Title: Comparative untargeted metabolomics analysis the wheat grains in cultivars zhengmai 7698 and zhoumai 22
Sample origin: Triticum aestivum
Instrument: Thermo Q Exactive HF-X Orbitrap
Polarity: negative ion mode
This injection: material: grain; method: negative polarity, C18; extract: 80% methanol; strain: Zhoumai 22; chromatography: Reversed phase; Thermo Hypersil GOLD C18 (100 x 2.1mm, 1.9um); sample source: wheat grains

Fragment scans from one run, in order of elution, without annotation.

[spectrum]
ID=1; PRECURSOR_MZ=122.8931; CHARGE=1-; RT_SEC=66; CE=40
57.3995=76.8|62.3896=100.0
69.1040=75.7|120.9282=84.8

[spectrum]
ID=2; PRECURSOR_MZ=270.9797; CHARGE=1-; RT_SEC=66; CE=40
114.9889=5.0|115.0437=4.5
129.0034=77.2|130.9841=7.9
156.9651=8.5|156.9985=100.0
158.9797=4.4|188.9743=7.5
203.0071=9.9|214.9930=5.5
216.9698=7.3|226.9930=14.7
242.9840=20.4|270.9795=50.6

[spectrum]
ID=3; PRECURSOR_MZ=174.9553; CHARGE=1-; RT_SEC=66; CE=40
118.9650=28.7|146.9601=100.0
174.9552=14.5

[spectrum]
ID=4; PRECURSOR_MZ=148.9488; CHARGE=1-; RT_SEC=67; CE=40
61.5414=81.5|74.3981=77.8
110.3014=89.2|110.4389=100.0
126.3706=82.6

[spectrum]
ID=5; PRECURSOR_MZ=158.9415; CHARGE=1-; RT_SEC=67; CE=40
70.9977=11.9|86.9926=21.8
102.9875=24.9|114.9875=36.9
130.9825=100.0

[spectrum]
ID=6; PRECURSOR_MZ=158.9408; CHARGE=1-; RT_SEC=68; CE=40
70.9977=11.9|86.9926=21.7
102.9875=24.3|114.9876=39.5
130.9826=100.0

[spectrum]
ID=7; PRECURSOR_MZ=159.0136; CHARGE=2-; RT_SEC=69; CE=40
70.9977=10.7|86.9926=19.2
102.9876=18.9|114.9876=42.6
130.9826=100.0

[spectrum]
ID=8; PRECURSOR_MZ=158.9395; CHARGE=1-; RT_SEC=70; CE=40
70.9977=12.1|86.9926=21.6
102.9876=25.1|114.9876=38.3
130.9826=100.0

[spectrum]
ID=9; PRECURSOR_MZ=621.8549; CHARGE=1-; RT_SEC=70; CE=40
214.0985=85.3|214.1249=100.0
300.9939=53.1|388.0765=13.0

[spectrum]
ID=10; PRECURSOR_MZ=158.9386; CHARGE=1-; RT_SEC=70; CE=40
70.9977=12.2|86.9926=21.6
102.9875=22.9|114.9876=39.4
130.9826=100.0

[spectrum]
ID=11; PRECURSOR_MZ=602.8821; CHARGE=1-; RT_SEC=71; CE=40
53.9622=21.2|59.0002=21.3
158.9796=41.9|174.9564=30.8
301.0020=100.0|390.1746=26.2
415.2302=26.5

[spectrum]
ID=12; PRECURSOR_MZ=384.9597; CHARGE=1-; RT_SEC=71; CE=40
52.9921=6.3|59.0496=6.5
129.0031=37.0|139.8710=7.0
156.9985=64.5|214.7701=12.9
214.8110=38.7|214.8454=7.6
216.9707=7.7|226.9927=23.8
242.9879=22.6|256.8506=7.6
263.2481=7.8|270.9799=100.0
300.9867=11.5

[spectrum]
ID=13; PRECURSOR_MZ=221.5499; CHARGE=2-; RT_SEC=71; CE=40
50.1486=5.9|52.5913=5.5
53.1594=5.6|56.3007=6.4
62.1735=5.6|62.4191=8.8
68.7927=7.6|71.0132=5.9
114.2515=6.4|130.1723=6.3
135.3150=5.3|148.0380=10.2
159.4882=6.3|174.9928=7.3
178.0476=8.4|190.9992=7.3
192.9699=12.1|194.0420=72.7
206.0241=9.0|214.4799=100.0
255.2869=6.9|300.9997=22.3

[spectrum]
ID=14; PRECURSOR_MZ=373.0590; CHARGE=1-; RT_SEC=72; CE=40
86.9934=7.2|102.9873=7.8
114.9876=13.5|130.9826=62.7
145.0988=4.3|146.9603=12.7
157.9956=6.8|158.9777=100.0
174.9552=22.9|213.9856=4.1
214.0067=26.9|231.0831=14.1
259.0785=23.6|288.9368=24.2
301.0080=5.5|373.0596=15.1

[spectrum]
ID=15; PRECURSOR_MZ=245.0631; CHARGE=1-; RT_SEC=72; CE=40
86.9925=6.3|88.9902=9.2
102.9875=17.2|104.9851=19.3
114.9874=9.1|116.9848=10.9
130.9825=67.2|132.9798=86.3
157.9937=6.2|158.9776=58.6
160.9748=100.0|188.9733=7.5
200.9745=4.7|216.1804=9.2
216.9685=20.1|217.0680=4.9
245.0627=9.1

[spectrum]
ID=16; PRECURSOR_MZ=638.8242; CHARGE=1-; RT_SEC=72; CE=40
128.9590=10.8|159.1378=12.6
167.1241=11.4|216.1660=19.9
216.1911=100.0|300.9951=34.8
485.1429=11.9|488.2430=13.1
501.9046=12.3

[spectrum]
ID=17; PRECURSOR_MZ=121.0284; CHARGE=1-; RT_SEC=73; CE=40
62.3957=5.4|121.0284=100.0

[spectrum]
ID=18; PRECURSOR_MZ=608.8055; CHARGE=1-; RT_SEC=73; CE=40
76.1009=31.6|95.8675=33.0
99.1343=28.9|137.0868=32.9
158.9799=39.1|201.1672=31.2
247.1318=31.2|300.9883=100.0
315.7888=31.5|394.3432=35.3
404.8702=33.2|472.0616=33.3

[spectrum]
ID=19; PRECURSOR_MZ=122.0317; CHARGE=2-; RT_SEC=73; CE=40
50.6442=17.3|102.3671=19.4
122.0326=36.6|216.5203=100.0
216.5468=88.4

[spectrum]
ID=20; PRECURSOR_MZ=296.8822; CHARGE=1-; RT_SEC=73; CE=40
128.9585=100.0

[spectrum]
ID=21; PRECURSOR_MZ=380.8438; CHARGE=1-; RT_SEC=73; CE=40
128.9585=100.0|212.9208=6.5
214.0609=5.6

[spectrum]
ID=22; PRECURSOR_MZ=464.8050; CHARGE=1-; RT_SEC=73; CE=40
128.9585=100.0|212.9206=13.1
296.8819=5.3

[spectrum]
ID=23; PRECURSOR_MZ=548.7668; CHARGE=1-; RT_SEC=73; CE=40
128.9585=100.0|212.9206=17.0
296.8823=24.3

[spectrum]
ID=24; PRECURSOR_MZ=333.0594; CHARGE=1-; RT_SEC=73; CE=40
78.9579=42.5|96.9685=9.4
152.9950=61.7|171.0056=6.1
215.0711=3.6|241.0117=32.9
333.0594=100.0

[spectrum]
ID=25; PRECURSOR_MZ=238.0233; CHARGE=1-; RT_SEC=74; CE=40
93.0446=9.7|137.0347=8.8
154.0614=100.0

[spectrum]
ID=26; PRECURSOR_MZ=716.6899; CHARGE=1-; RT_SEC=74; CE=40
128.9584=87.8|148.1091=12.4
212.9241=14.8|249.9201=13.7
296.8862=47.1|300.9843=100.0
649.9805=14.2|709.0911=30.1

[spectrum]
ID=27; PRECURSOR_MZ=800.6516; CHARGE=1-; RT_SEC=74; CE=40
68.0748=18.1|77.0084=17.9
128.9600=84.2|296.8859=44.8
300.9669=48.0|301.0094=100.0
480.8422=20.0|670.6566=20.6
709.2095=32.3

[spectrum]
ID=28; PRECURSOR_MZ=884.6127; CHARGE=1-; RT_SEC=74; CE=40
128.9593=36.2|296.8862=17.7
300.9896=100.0|602.2032=17.0
647.6165=21.6|710.0673=16.8

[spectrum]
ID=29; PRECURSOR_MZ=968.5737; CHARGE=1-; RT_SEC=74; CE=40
123.9274=15.3|128.9595=25.8
160.8860=18.7|256.2838=17.7
301.0029=100.0|636.4861=17.4
709.8680=32.8

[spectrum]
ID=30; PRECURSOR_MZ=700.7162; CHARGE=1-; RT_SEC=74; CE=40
112.9850=92.4|128.9599=89.6
265.2435=59.8|280.9112=100.0
300.9902=70.8|316.1298=54.0
539.3395=53.0

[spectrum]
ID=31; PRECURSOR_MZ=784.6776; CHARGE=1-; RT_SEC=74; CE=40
92.0001=12.0|112.9853=18.2
144.9196=13.5|178.9645=12.3
280.9116=16.7|297.7642=15.6
301.0011=100.0|433.0956=15.2
618.6913=16.0|708.9950=27.4
767.1302=14.8

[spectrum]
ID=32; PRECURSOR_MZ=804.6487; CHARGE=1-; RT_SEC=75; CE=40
93.0059=10.0|106.8757=10.5
106.9692=9.8|124.9175=10.2
144.1838=12.2|300.9995=100.0
301.8791=13.1|356.9128=9.6
400.7462=10.7|710.2864=35.5

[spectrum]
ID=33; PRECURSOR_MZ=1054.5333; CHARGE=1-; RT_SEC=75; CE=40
128.9598=20.1|140.1171=13.5
301.0011=100.0|373.3482=13.5
577.7006=14.1|709.1593=27.3
819.3880=14.4|826.9602=15.3
914.9437=14.4

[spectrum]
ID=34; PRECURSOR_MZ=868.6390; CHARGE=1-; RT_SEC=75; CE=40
67.0249=9.1|159.1814=10.1
300.9980=100.0|710.3671=25.7

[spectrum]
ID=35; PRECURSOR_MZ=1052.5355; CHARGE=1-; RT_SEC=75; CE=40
128.9605=26.1|154.9394=26.3
300.9676=68.7|301.0095=100.0
520.8394=29.6|709.3789=46.7
721.1707=32.3|955.5005=29.2

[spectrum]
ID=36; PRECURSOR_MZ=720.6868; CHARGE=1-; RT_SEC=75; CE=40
60.0706=30.0|128.9596=78.1
204.1488=41.2|206.1488=37.0
285.9348=36.7|300.9786=100.0
301.0244=30.9

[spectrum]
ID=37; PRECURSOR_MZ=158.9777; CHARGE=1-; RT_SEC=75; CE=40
75.0076=6.9|86.9925=10.5
102.9875=35.4|114.9876=6.7
130.9825=100.0|158.9778=7.0

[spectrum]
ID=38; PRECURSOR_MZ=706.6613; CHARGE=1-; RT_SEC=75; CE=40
114.8773=21.0|118.9306=89.4
128.9591=44.1|135.1106=20.0
145.1465=19.2|163.2085=21.8
197.9402=20.9|286.8558=30.3
300.9652=59.5|301.0081=100.0
370.8176=28.6|577.4470=25.0

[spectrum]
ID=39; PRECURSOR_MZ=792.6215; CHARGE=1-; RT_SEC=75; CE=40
62.5154=80.1|62.5453=23.7
76.5537=26.4|89.4375=25.5
137.1438=22.2|224.5916=24.4
300.9697=100.0|301.0134=92.0

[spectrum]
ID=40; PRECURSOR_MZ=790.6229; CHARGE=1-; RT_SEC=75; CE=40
65.0085=10.1|300.9845=100.0
556.6378=13.4|709.0725=15.4
709.1990=25.2

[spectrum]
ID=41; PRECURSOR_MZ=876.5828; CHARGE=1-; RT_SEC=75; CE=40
67.8928=15.3|148.1461=13.3
159.1494=13.3|189.0517=14.5
214.8266=81.1|214.8532=100.0
300.9945=65.2|393.3109=14.0
413.9790=15.6|430.9438=14.8
501.1321=15.4|545.1312=16.0
822.8178=16.0

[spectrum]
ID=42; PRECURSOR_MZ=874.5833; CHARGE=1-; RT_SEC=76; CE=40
83.9219=17.2|102.9526=20.6
218.2255=20.3|300.9991=100.0

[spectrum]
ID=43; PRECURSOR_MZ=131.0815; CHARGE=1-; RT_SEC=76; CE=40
51.2383=83.3|62.3735=100.0
62.9463=67.7|69.5793=76.3
81.2832=84.2|82.4392=70.8
108.2722=69.8|111.4182=78.6

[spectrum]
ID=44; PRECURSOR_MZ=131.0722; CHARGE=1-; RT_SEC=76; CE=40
62.4454=92.0|89.2933=52.8
97.0841=48.2|113.0353=74.9
114.0193=100.0

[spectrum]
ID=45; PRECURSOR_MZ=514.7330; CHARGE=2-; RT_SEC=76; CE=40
78.9578=31.2|92.9274=19.7
94.9245=18.5|96.9684=99.4
108.9008=71.5|109.6209=7.2
110.8977=47.7|112.8960=26.7
113.0348=9.5|131.0455=31.1
131.0821=12.3|170.9014=51.1
172.8983=100.0|173.1042=14.1
188.2868=7.2|191.2502=7.1
213.5607=91.3|213.5866=35.9
300.9745=25.1|310.8054=8.8
362.7166=7.8|379.0836=8.7

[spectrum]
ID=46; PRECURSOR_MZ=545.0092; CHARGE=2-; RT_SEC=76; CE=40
78.9586=6.4|92.9268=15.7
94.9241=22.5|96.9220=6.0
96.9692=4.4|108.9008=100.0
110.8979=88.4|112.8968=12.0
131.0827=5.5|173.1057=8.6
218.0448=4.6|218.0705=10.8
244.7898=4.1|245.0464=7.4
247.0398=4.6|256.7691=5.3
258.7636=19.2|260.7623=4.4
332.6955=11.3|358.7260=8.7
432.6520=24.2|434.6512=20.7

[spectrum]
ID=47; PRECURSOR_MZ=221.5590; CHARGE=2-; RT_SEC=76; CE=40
62.4612=5.6|120.0125=8.2
127.0514=13.7|134.0288=12.3
145.0611=100.0|148.0623=6.1
161.9052=6.2|175.0104=5.0
213.4045=56.1|213.4301=17.5
213.4459=5.2|217.1655=4.3
300.9963=20.4

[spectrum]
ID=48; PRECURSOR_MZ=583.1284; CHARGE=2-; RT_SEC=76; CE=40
92.9267=11.2|96.9683=19.9
108.9008=90.8|110.8979=100.0
112.8953=20.4|131.0452=8.8
150.9794=6.1|213.3923=10.0
213.4296=4.1|241.0114=9.2
258.7642=4.3|260.7632=5.4
262.7602=5.3|356.7242=6.6
358.7202=18.5|360.7167=8.3
421.0766=5.1|430.6562=5.0
432.6533=33.7|434.6503=33.1
508.5873=5.9|583.1281=49.7

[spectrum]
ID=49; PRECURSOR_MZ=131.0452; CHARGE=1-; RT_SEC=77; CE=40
62.3395=100.0

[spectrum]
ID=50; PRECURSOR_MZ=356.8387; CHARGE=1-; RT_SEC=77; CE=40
75.0074=5.3|108.9009=100.0
110.8979=17.4|112.8953=7.7
113.0358=7.4|114.0189=5.5
131.0452=30.9|204.9785=5.9
206.9755=9.7

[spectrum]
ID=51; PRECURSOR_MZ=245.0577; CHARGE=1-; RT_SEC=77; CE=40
78.9579=83.2|94.9797=4.8
96.9685=12.1|108.9008=19.5
152.9949=100.0|171.0055=48.5

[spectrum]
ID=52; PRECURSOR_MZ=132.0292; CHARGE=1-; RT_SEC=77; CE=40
52.1780=70.3|53.2411=70.6
62.3737=100.0|71.1606=59.1
71.3905=70.3|72.4849=61.0
92.5659=84.3|97.8277=66.3

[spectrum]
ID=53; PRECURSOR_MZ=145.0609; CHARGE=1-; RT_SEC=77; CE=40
62.3738=100.0|62.9402=91.0
84.2252=84.1|107.0928=71.7
112.1920=65.7|112.7937=68.0
124.4233=76.3

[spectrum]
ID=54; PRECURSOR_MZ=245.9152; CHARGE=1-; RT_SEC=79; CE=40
78.9579=100.0|96.9685=10.8
113.0361=4.9|152.9950=67.4
153.9984=62.4|169.9851=15.8
171.0058=30.1|172.0091=31.3
245.9166=6.4

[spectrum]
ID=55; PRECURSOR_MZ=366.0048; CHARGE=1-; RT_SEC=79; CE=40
78.9586=4.7|108.9009=100.0
132.0307=4.1|195.0508=13.2
213.8515=17.4|242.0792=8.5
300.9797=5.1

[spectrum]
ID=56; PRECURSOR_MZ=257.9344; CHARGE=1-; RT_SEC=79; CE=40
78.9579=11.8|171.0056=14.6
184.0011=100.0|257.9344=14.0

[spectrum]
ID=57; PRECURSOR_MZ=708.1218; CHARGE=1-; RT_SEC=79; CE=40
108.9017=9.5|213.7797=100.0
213.8050=28.1|252.7658=6.9
300.9720=23.5|301.0142=13.0

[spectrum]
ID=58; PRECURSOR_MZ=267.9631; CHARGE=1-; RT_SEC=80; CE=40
78.9582=5.7|88.0392=21.9
89.0052=21.0|89.0353=4.6
101.0063=7.4|115.0033=10.4
124.8769=17.7|131.0170=5.1
132.0292=100.0|149.0284=15.3
167.0376=58.0

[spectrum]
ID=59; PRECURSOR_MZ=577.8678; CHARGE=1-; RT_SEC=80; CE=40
78.9586=35.4|90.8677=21.1
96.9687=34.5|102.0953=22.7
105.0725=22.3|108.9015=48.6
110.8990=77.2|119.1332=22.8
219.0356=29.1|219.0564=52.1
219.0770=49.4|242.0835=26.0
263.0970=21.5|292.8024=24.9
300.9523=22.5|301.0013=100.0
311.8705=25.0|506.8308=26.9

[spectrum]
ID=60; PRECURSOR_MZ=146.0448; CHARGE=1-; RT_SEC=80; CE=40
54.9593=98.5|74.5636=98.0
120.2140=94.5|131.3377=90.5
141.2854=91.9|146.0480=100.0

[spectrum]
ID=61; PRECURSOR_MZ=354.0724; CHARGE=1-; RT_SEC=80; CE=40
78.9579=30.7|96.9685=100.0
354.0724=5.6

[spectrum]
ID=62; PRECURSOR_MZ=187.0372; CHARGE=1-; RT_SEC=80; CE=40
78.9583=15.9|110.9854=10.9
125.0966=9.5|131.0815=100.0
187.0394=22.6

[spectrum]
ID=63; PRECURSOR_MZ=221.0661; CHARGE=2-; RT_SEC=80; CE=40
55.0180=1.1|57.0338=1.6
59.0126=8.1|71.0127=7.8
72.9920=2.1|73.0282=2.6
83.0135=1.5|85.0283=15.9
87.0081=0.9|89.0234=4.0
97.0288=0.9|99.0085=1.3
101.0233=7.1|111.0442=3.3
113.0233=3.0|129.0183=4.1
131.0339=11.1|161.0448=3.0
203.0578=1.8|218.0438=0.9
218.0796=1.7|221.0663=100.0
